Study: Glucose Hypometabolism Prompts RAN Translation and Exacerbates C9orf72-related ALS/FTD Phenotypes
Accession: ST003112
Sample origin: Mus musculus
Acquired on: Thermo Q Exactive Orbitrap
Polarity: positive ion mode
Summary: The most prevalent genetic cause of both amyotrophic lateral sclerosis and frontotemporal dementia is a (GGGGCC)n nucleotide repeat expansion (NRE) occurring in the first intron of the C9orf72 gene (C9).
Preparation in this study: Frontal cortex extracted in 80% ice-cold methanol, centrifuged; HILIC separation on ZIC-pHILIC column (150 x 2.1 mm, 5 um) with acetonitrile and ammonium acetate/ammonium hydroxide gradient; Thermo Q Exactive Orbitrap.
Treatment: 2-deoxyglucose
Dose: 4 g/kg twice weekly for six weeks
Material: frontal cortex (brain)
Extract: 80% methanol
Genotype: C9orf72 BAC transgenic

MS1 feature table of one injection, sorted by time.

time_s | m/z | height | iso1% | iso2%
529 | 206.027 | 5.1e4 | - | -
529 | 240.065 | 4.8e4 | - | -
529 | 86.099 | 3.5e4 | - | -
529 | 258.108 | 3.4e4 | - | -
529 | 246.144 | 3.3e4 | - | -
530 | 134.117 | 5.1e5 | 8 | -
530 | 304.175 | 1.0e5 | - | -
530 | 149.071 | 7.8e4 | - | -
530 | 184.108 | 6.0e4 | - | -
530 | 121.065 | 3.9e4 | - | -
530 | 198.096 | 3.4e4 | - | -
530 | 415.117 | 3.2e4 | - | -
530 | 183.074 | 3.2e4 | - | -
532 | 173.092 | 4.6e5 | 8 | -
532 | 222.004 | 2.6e5 | 7 | -
532 | 301.111 | 1.6e5 | - | -
532 | 248.112 | 1.4e5 | - | -
532 | 146.165 | 1.2e5 | - | -
532 | 357.212 | 8.6e4 | - | -
532 | 246.181 | 6.4e4 | - | -
532 | 244.057 | 3.8e4 | - | -
533 | 84.081 | 4.9e5 | 7 | -
533 | 144.065 | 3.0e5 | 7 | -
533 | 128.953 | 1.4e5 | - | -
533 | 188.128 | 3.3e4 | - | -
534 | 248.169 | 7.1e4 | - | -
534 | 140.037 | 6.1e4 | - | -
534 | 314.181 | 5.8e4 | - | -
534 | 113.107 | 5.0e4 | - | -
534 | 230.124 | 3.4e4 | - | -
534 | 158.012 | 3.2e4 | - | -
535 | 224.064 | 3.5e5 | 6 | -
535 | 202.082 | 2.2e5 | - | -
535 | 224.112 | 1.9e5 | - | -
535 | 347.139 | 9.5e4 | - | -
535 | 186.061 | 9.5e4 | - | -
535 | 262.981 | 8.4e4 | - | -
535 | 138.091 | 7.1e4 | - | -
535 | 226.091 | 5.1e4 | - | -
535 | 89.060 | 4.6e4 | - | -
535 | 247.004 | 3.8e4 | - | -
535 | 107.049 | 3.8e4 | - | -
535 | 203.036 | 3.4e4 | - | -
535 | 139.044 | 3.0e4 | - | -
537 | 201.038 | 3.5e5 | - | -
537 | 256.112 | 6.6e4 | - | -
537 | 112.039 | 5.8e4 | - | -
537 | 142.086 | 3.4e4 | - | -
538 | 113.000 | 1.8e5 | - | -
538 | 121.039 | 1.2e5 | - | -
538 | 231.000 | 9.7e4 | - | -
538 | 209.018 | 8.9e4 | - | -
538 | 352.123 | 7.4e4 | - | -
538 | 122.060 | 7.4e4 | - | -
538 | 113.071 | 7.2e4 | - | -
538 | 154.026 | 6.7e4 | - | -
538 | 157.097 | 5.4e4 | - | -
538 | 87.044 | 5.0e4 | - | -
538 | 140.047 | 4.8e4 | - | -
538 | 178.107 | 4.2e4 | - | -
538 | 229.154 | 3.8e4 | - | -
539 | 163.082 | 5.0e5 | 4 | -
539 | 146.980 | 4.3e5 | 5 | -
539 | 103.050 | 2.6e5 | - | -
539 | 100.075 | 1.9e5 | - | -
539 | 201.098 | 1.0e5 | - | -
539 | 184.071 | 9.4e4 | - | -
539 | 227.113 | 8.1e4 | - | -
539 | 180.076 | 5.7e4 | - | -
539 | 106.045 | 5.1e4 | - | -
539 | 171.089 | 4.6e4 | - | -
539 | 145.985 | 4.1e4 | - | -
539 | 226.047 | 3.1e4 | - | -
540 | 235.912 | 4.1e4 | - | -
542 | 197.089 | 1.7e5 | - | -
542 | 204.122 | 7.6e4 | - | -
542 | 158.165 | 6.9e4 | - | -
542 | 233.914 | 4.9e4 | - | -
542 | 393.297 | 3.3e4 | - | -
543 | 90.091 | 2.0e5 | - | -
543 | 103.086 | 1.4e5 | - | -
543 | 213.123 | 7.9e4 | - | -
544 | 111.055 | 1.4e5 | - | -
544 | 162.087 | 1.1e5 | - | -
544 | 162.076 | 9.6e4 | - | -
544 | 277.089 | 9.4e4 | - | -
544 | 294.144 | 6.5e4 | - | -
544 | 112.075 | 5.6e4 | - | -
544 | 185.054 | 5.4e4 | - | -
544 | 168.065 | 5.4e4 | - | -
544 | 169.097 | 4.9e4 | - | -
544 | 215.074 | 4.7e4 | - | -
544 | 215.138 | 4.7e4 | - | -
544 | 117.066 | 4.5e4 | - | -
544 | 128.082 | 4.5e4 | - | -
544 | 135.055 | 3.3e4 | - | -
544 | 200.102 | 3.1e4 | - | -
544 | 347.094 | 3.0e4 | - | -
545 | 124.087 | 4.1e5 | 7 | -
545 | 218.113 | 2.0e5 | - | -
